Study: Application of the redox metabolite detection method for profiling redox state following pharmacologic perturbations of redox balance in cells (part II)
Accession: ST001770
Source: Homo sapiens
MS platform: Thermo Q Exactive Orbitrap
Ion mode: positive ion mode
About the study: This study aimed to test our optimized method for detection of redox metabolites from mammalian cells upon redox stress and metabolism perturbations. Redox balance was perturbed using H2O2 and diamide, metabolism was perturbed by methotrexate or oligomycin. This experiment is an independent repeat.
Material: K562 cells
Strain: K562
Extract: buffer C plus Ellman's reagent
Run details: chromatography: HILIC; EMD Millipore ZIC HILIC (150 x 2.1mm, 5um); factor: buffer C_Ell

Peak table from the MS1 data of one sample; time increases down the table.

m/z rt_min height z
266.076 6.97 2.4e5 -
440.943 6.97 2.0e5 -
217.082 6.97 1.5e5 -
118.120 6.97 1.4e5 -
309.129 6.97 1.4e5 -
226.025 6.97 1.3e5 -
172.096 6.97 1.1e5 -
399.250 6.97 1.1e5 -
357.221 6.97 1.1e5 -
172.169 6.97 9.2e4 -
212.106 6.97 9.1e4 -
173.092 6.97 9.0e4 -
163.075 6.97 8.3e4 -
239.100 6.97 8.1e4 -
546.399 6.97 7.8e4 -
140.068 6.97 7.6e4 -
255.008 6.97 6.3e4 -
188.176 6.97 6.2e4 -
146.081 7.00 2.3e5 -
243.965 7.00 9.6e4 -
197.005 7.00 9.6e4 -
610.183 7.00 9.0e4 -
226.107 7.00 5.5e4 -
238.074 7.04 5.6e5 -
127.050 7.04 5.6e5 -
120.065 7.04 2.5e5 -
175.071 7.04 2.1e5 -
260.056 7.04 1.3e5 -
277.136 7.04 1.3e5 -
197.053 7.04 1.2e5 -
205.086 7.04 1.1e5 -
403.229 7.04 1.1e5 -
325.143 7.04 9.2e4 -
251.069 7.04 8.9e4 -
120.056 7.04 8.9e4 -
203.223 7.04 7.9e4 -
209.089 7.04 6.6e4 -
256.175 7.04 6.5e4 -
310.176 7.07 4.1e5 -
217.118 7.07 4.1e5 -
170.117 7.07 3.4e5 -
146.980 7.07 2.3e5 -
158.165 7.07 1.7e5 -
153.041 7.07 1.7e5 -
451.007 7.07 1.3e5 -
147.168 7.07 1.3e5 -
335.032 7.07 1.3e5 -
158.045 7.07 1.3e5 -
146.117 7.07 1.0e5 -
159.117 7.07 9.4e4 -
177.113 7.07 8.8e4 -
464.373 7.07 8.0e4 -
221.092 7.07 6.8e4 -
89.060 7.07 5.6e4 -
538.162 7.07 4.9e4 -
284.098 7.11 2.3e5 -
129.139 7.11 2.2e5 -
152.057 7.11 2.2e5 -
448.991 7.11 2.1e5 -
306.080 7.11 1.8e5 -
215.139 7.11 1.2e5 -
322.054 7.11 1.2e5 -
152.047 7.15 7.3e5 -
213.059 7.15 5.5e5 -
354.201 7.15 4.6e5 -
245.149 7.15 4.2e5 -
174.998 7.15 3.8e5 -
152.082 7.15 2.9e5 -
171.138 7.15 2.3e5 -
237.196 7.15 1.9e5 -
270.144 7.15 1.6e5 -
378.996 7.15 1.6e5 -
199.169 7.15 1.6e5 -
136.022 7.15 1.3e5 -
97.991 7.15 1.2e5 -
327.158 7.18 9.9e5 -
116.061 7.18 7.4e5 -
116.057 7.18 7.1e5 -
310.107 7.18 3.7e5 -
253.115 7.18 3.4e5 -
297.079 7.18 3.2e5 -
467.124 7.18 1.9e5 -
182.092 7.18 1.8e5 -
448.085 7.18 1.4e5 -
178.122 7.18 1.2e5 -
228.086 7.22 1.1e6 -
192.074 7.22 8.7e5 -
192.576 7.22 8.5e5 -
499.207 7.22 6.8e5 -
786.163 7.22 6.5e5 1
352.061 7.22 5.1e5 -
483.229 7.22 4.2e5 -
162.998 7.22 4.0e5 -
154.044 7.22 3.5e5 -
269.080 7.22 3.3e5 -
234.982 7.22 3.2e5 -
154.026 7.22 2.9e5 -
236.998 7.22 2.4e5 -
121.081 7.22 2.4e5 -
420.318 7.22 2.2e5 -
